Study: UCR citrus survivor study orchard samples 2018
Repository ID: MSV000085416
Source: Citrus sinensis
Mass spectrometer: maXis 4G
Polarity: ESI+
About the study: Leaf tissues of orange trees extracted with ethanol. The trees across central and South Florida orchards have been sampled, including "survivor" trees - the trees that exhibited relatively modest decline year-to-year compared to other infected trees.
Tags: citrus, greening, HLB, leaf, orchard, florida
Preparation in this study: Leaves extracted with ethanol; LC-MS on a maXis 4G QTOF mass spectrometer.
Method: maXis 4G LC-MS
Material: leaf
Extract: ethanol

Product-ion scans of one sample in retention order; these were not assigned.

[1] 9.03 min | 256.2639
very strong: 229.0493,256.2634 | strong: 227.0690 | medium: 201.0541,205.0492,213.0522,217.0489,243.0645,244.0719 | weak: 88.0751,161.0566,171.0781,173.0595,189.0527,215.0682,217.0860,226.0616

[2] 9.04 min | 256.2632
very strong: 256.2649 | strong: 229.0494 | medium: 201.0536,205.0489,227.0698 | weak: 157.0682,173.0597,177.0541,189.0555,199.0760,202.0244,203.0320,213.0547,215.0696,217.0503,226.0644,243.0658,244.0727

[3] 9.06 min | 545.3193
very strong: 545.3201 | medium: 91.0537,542.8455,543.3478 | weak: 131.0838,159.0347,175.1308,186.1251,201.0374,227.1221,282.0778,321.1557,331.1759,337.0710,428.7074,503.2423,503.2606,542.3176

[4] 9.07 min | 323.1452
very strong: 281.0788 | strong: 217.0471,239.0656,241.0484,255.0642,271.0963,282.0803,297.1075,323.1455 | medium: 155.0861,170.0351,213.0528,215.0708,227.0672,229.0814,285.1107,294.0709,299.0999

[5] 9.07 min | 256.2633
very strong: 229.0481,256.2630 | medium: 189.0550,201.0537,205.0479,213.0538,227.0707,244.0720 | weak: 171.0830,187.0378,217.0475,243.0621

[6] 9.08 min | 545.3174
very strong: 91.0538,175.1341,427.7452,543.3301 | strong: 81.0312,117.0890,139.0093,181.0137,209.0838,271.1125,295.1989,302.0922,321.2371,427.2823,447.1788,487.3356,521.2583,537.3837

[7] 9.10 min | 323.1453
very strong: 281.0789 | strong: 323.1451 | medium: 211.0766,213.0535,215.0668,239.0669,241.0490,271.0962,282.0853,285.1096,294.0700,297.1071,299.0939,321.2362 | weak: 157.0662,221.1161,283.0788,321.2689

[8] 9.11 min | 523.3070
very strong: 265.0826,523.3013 | strong: 89.0607,281.0793 | medium: 91.0536,92.0601,133.0843,161.1223,170.0508,175.1041,229.0820,241.0757,267.1011,297.2402,311.1445,333.1936,481.3410,520.3069

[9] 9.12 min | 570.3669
very strong: 570.3732 | medium: 89.0613,223.0907,234.0862,244.0684,254.0833,257.0745,272.0566,311.1852,321.3111,325.2715,361.0709,423.1932,443.3232,455.1997,487.8146,499.1164,509.2727

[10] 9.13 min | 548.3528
very strong: 548.3537 | strong: 545.3608,545.4072 | medium: 503.2374,546.3734 | weak: 117.0874,160.1205,181.1100,182.9815,195.0059,277.1243,286.2101,293.1695,364.1905,396.1856,511.3672,545.8748,546.3117

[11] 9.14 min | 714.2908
very strong: 714.2895 | strong: 259.0973,474.2024,475.2101,506.2313,545.2205 | medium: 148.9929,404.1737,445.2431,448.2242,450.2211,485.3537,501.2135,519.2035,535.2303,605.2619,606.2457,711.4395

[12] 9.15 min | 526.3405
very strong: 526.3422 | medium: 265.0826,267.0959,281.0778 | weak: 162.1365,166.0900,229.2135,232.1264,236.1167,279.1208,296.0775,309.1233,316.1245,401.1865,483.3851,523.3070,523.3610,524.3046

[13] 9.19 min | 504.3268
very strong: 501.3667,504.3243 | strong: 502.3636 | medium: 146.1143,147.1184,187.9736,259.0927,277.0916,281.0742,305.0839,311.2895,336.1636,393.2133,428.2777,431.2922,465.4097,469.3279,500.0003

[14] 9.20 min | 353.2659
very strong: 353.2654 | weak: 84.9598,109.1021,137.1339,151.1174,163.1534,223.0980,237.1099,291.1989,294.2259,321.1020,331.2979,335.2993,349.3122,350.7559,351.0395,351.1388,351.2571

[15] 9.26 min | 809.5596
very strong: 809.5609 | weak: 136.1181,149.0583,219.0627,349.1424,353.2707,355.2287,384.1784,408.1838,477.3358,481.2871,481.3461,483.3417,728.3568,737.3937,805.6199,806.4086,807.4117

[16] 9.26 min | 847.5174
very strong: 847.5185 | weak: 183.0983,184.1066,245.1130,257.1371,259.1008,261.1070,271.1502,287.1520,333.1685,349.1602,421.2294,481.2342,613.3187,775.4141,808.0032,843.5572,845.5649

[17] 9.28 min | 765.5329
very strong: 765.5334 | weak: 117.0880,165.0498,281.0791,329.1128,763.5270

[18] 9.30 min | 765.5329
very strong: 765.5335 | weak: 89.0596,229.0826,270.9669,281.0783,349.1386,371.1372,433.2447,442.1422,481.2917,509.1522,761.4666,761.5686,763.5117

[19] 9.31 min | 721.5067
very strong: 721.5074 | weak: 89.0579,718.4479

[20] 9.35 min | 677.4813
very strong: 677.4818 | medium: 500.8281 | weak: 317.2044,349.1450,373.7475,501.3317,501.8312,502.3369,510.3142,511.8121,521.3182,657.5069,674.5446

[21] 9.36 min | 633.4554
very strong: 633.4544 | medium: 501.3301 | weak: 317.2072,500.8280,501.8292,502.3210,503.8336,504.3423

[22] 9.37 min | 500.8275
very strong: 500.8273 | weak: 297.6975,317.2039,322.1969,345.2373,350.2286,373.7467,374.2473,378.7435,387.7458,401.7750,430.2899,430.7873,435.2774,486.8282,487.3323,491.8285,492.3216

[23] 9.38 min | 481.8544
very strong: 86.0958 | strong: 251.0700 | medium: 199.1795,227.1762,267.2391,479.3430 | weak: 165.0889,228.1790,239.1746,252.0715,259.0956,269.0817,340.2643,352.2576,369.2849,397.2825,465.3418,480.3274

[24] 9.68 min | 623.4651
very strong: 623.4673 | strong: 175.1440,197.1286,451.3222 | medium: 112.9921,117.0949,161.0923,171.1136,180.1197,279.2114,415.3062,433.3148,436.3428,550.2525,551.2582,564.2679,579.2936,621.3049

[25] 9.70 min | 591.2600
very strong: 591.2609 | medium: 487.2510 | weak: 267.0601,444.2344,445.2329,446.2508,459.2197,459.2572,460.2310,473.2289,474.2411,475.2449,488.2545,531.2430,532.2357,533.2520,588.3623,589.4113

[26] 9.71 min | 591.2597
very strong: 591.2594 | medium: 487.2500 | weak: 349.1390,429.2047,430.2102,444.2273,445.2380,459.2462,461.2311,472.2252,473.2341,474.2421,488.2510,503.2465,531.2426,532.2470,533.2384,589.4133

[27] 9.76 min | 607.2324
very strong: 349.1420 | strong: 350.2137 | medium: 347.2528,350.1444,351.2172 | weak: 193.0868,281.0823,329.9924,345.2435,348.2602,351.1389,352.2105,466.3063,604.3936,604.4402,605.4197

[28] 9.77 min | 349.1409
very strong: 347.2566,349.1431 | weak: 85.0637,123.1175,138.0344,199.0603,246.0134,249.2667,296.2807,306.6847,328.1937

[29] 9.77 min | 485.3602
very strong: 485.3586 | strong: 259.0941 | medium: 131.0530,157.1324,205.0516,229.0496,229.0775,260.0994,442.2848,482.3730,483.2656,483.3297 | weak: 80.9486,237.0818,402.0962,430.1938,482.9855,483.7941

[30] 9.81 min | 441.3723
very strong: 109.1000,135.1152,164.1514,403.1938,441.3781 | strong: 121.0996,163.1450,213.1680,255.1171,269.2249,270.8835,353.2041,415.8771,423.3559,424.3275,424.3785,436.2922,439.3195

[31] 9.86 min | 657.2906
very strong: 657.2870 | strong: 611.2479,612.2537,613.3031,614.3075 | medium: 166.0880,237.1097,327.1515,423.2233,437.2232,479.2451,482.2255,496.2433,497.2491,523.2301,583.2509,584.2531,655.5021

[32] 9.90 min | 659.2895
very strong: 659.2884 | weak: 95.0856,123.1211,147.1181,183.9789,220.9411,229.0873,267.1257,326.2896,384.7499,403.1621,403.1880,467.2755,468.6869,479.2707,631.4159,657.3109,657.4497

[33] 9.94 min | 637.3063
very strong: 313.2049,637.3013 | strong: 295.1960,331.2154,581.2387,635.4401 | medium: 87.0809,296.1904,314.2060,332.2215,337.0223,338.0237,393.0858,525.1831,552.4365,634.4053,635.2809,635.3990

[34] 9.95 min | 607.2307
very strong: 349.1423 | medium: 295.1918,350.1436,533.2542,604.4258,605.2744,605.4077 | weak: 281.0883,328.1721,331.2182,458.2368,460.2386,473.2339,474.2366,475.2546,531.2415,534.2708,541.2850

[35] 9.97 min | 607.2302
very strong: 349.1400,605.2756 | medium: 350.1452,430.2127,445.2005,459.2310,473.2456,531.2380,532.2411,605.4025 | weak: 191.0249,235.1790,281.0725,367.1553,460.2461,474.2368,534.2474,605.1981

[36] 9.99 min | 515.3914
very strong: 515.3909 | strong: 259.0951 | medium: 513.2773 | weak: 106.0244,139.1756,177.0919,219.0681,230.0858,237.1101,260.0958,283.9431,295.1905,303.9982,365.1861,385.1772,410.3262,467.4783,512.5016

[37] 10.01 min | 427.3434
very strong: 427.3394 | weak: 107.0862,121.0994,159.1206,163.1487,165.0914,167.0738,177.1665,191.1811,215.1824,240.9194,251.1605,269.1399,407.3637,409.3420,425.2124,425.3135,425.3800

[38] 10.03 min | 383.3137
very strong: 313.1456,383.3145 | medium: 257.0849,258.0837,271.1026,314.1497 | weak: 159.0434,175.0741,179.0694,203.0634,215.0385,243.1100,256.0739,285.1516,295.1491,363.3279,381.1794,381.2078

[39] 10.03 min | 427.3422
very strong: 427.3417 | weak: 107.0840,109.0972,112.1180,121.0949,133.1005,134.1016,151.1474,173.1355,181.0821,199.1473,203.1749,261.1469,306.1250,361.2796,409.2559,425.3009,425.3496

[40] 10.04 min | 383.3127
very strong: 383.3138 | strong: 313.1421 | medium: 381.2048 | weak: 168.0267,201.0558,213.0577,229.0518,229.0887,257.0807,267.3021,271.0985,314.1487,339.1636,341.0110,343.0529,355.3260,366.2117,381.1487

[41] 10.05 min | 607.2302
very strong: 349.1402 | medium: 346.2386,350.1470 | weak: 133.0997,172.9976,271.0620,301.0715,345.2406,367.1785,483.3660,604.4230,605.4537

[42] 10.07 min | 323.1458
very strong: 281.0779,323.1474 | medium: 183.0804,213.0518,227.0675,239.0697,241.0480,255.0669,271.0943,297.1140 | weak: 86.1035,134.0591,233.8951,253.0865,255.1028,258.0888,282.0799,299.0838

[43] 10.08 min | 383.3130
very strong: 383.3130 | medium: 313.1436 | weak: 81.0706,97.0699,123.0440,137.0576,193.0816,230.0881,245.0764,257.0836,314.1519,315.1546,342.1990,363.3315,367.3312,371.2173,373.2204,381.2951

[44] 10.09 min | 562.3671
very strong: 559.1321,560.1334,562.3679 | medium: 559.3956 | weak: 117.0935,161.1362,304.2773,334.1136,338.0606,359.8712,384.3859,385.2446,439.7514,505.2590,539.7939,559.2842,560.3751,560.4387

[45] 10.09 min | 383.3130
very strong: 383.3128 | medium: 313.1460 | weak: 95.0427,123.0411,162.1369,179.0674,203.0761,215.0353,217.0503,229.0458,229.0829,257.0760,258.0813,271.0951,314.1478,381.2018,381.2950,381.3574

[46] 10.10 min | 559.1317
very strong: 559.1307 | medium: 328.1666 | weak: 93.0719,180.0383,223.0640,227.0405,301.0599,347.2282,355.3355,357.0647,373.1023,374.1022,428.4215,493.3139,503.2524,557.2499,557.3830,557.4368

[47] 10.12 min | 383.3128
very strong: 383.3147 | strong: 313.1441,381.3024 | medium: 257.0828,271.0979,314.1451,381.2045 | weak: 123.0450,159.1186,193.1970,215.0371,245.0820,255.1864,258.0832,270.1220,313.0952,323.1412,327.1593

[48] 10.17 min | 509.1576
very strong: 251.0681,281.0787 | strong: 229.0840,282.0829,506.3534,507.3564 | medium: 89.0573,123.0422,139.1121,181.0777,242.9350,275.1248,275.1602,297.0375,355.1345,393.7316,393.7772,437.2191

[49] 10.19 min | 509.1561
very strong: 251.0676,281.0786 | strong: 282.0771 | medium: 90.0655,121.0589,133.0822,250.1546,254.1097,265.0782,272.1927,296.0792,305.0792,323.1443,467.3199,474.8138,506.3450,506.3983,507.3674

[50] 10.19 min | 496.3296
very strong: 496.3272 | strong: 251.0706,477.3405,494.3358 | medium: 184.0009,208.9786,220.9355,231.1424,257.0660,270.0090,291.1574,395.2334,425.2377,460.4801,461.1935,476.3552,493.3491,493.4169

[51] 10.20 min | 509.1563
very strong: 281.0786 | strong: 251.0686,282.0841 | medium: 229.0844,252.0696,299.0834 | weak: 121.0246,151.1134,259.1052,283.1133,331.0801,333.0050,397.2107,506.3496,506.3773,507.2622,507.3463,507.4319

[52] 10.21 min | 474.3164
very strong: 474.3175 | weak: 107.0867,121.0649,187.0394,187.1310,187.1492,188.1054,215.1248,232.1401,245.1137,270.1540,371.3058,378.2087,435.2198,459.3596,471.3280,471.3846,472.3710

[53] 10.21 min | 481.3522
very strong: 251.0674 | medium: 229.0826,269.0758,478.3423,479.3501 | weak: 109.0997,111.1180,187.0750,226.0608,243.2095,252.0716,321.1646,323.2171,343.1970,379.1803,455.3680,464.3762,468.0791

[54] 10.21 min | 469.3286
very strong: 469.3280 | strong: 187.0376,467.3492 | medium: 125.0207,151.0379,188.0459,235.0835,236.1759,243.1085,259.1006,323.1389,453.3440,463.8138,466.3426,467.3185 | weak: 239.1683,261.1808,467.2513

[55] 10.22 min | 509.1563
very strong: 251.0680,281.0782 | strong: 299.0951 | medium: 113.0955,117.0952,187.1526,235.1322,249.1162,252.0693,269.0760,299.0544,405.3502,471.3458,488.3431,507.3309 | weak: 186.1475,347.1354,383.3110

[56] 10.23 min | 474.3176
very strong: 474.3139 | medium: 81.0685,125.1376,165.0536,175.1510,229.0885,232.0665,249.1076,251.0676,330.1422,343.1665,354.1958,421.3418,456.1878,471.3406,471.3669,472.2717,472.3594

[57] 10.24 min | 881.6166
very strong: 881.6178 | medium: 381.2963 | weak: 162.9075,229.0811,281.1126,325.1304,382.2961,423.2097,499.3477,521.2977,522.0969,523.3441,525.3484,709.2123,878.5857,879.5044,879.5696,879.8983

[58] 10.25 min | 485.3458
very strong: 485.3469 | medium: 259.0956,483.3853 | weak: 83.0850,111.1195,121.0946,181.0857,205.0374,229.0869,243.0640,260.1016,269.1191,323.2216,349.0518,467.3521,483.1918,483.2493,483.3360

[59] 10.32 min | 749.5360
very strong: 749.5381 | weak: 148.9954,189.0747,210.0277,215.0227,231.1265,244.1526,265.0843,277.1434,299.0866,369.1280,421.4001,496.2908,621.4760,746.4791,746.5976,747.4855,747.5406

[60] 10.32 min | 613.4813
very strong: 613.4882 | strong: 611.4650 | medium: 95.0842,233.0697,259.0938,268.1999,287.1988,333.2437,335.2437,337.2623,352.1471,379.1710,392.1852,451.1670,595.4804,610.4017,611.3743,611.4119
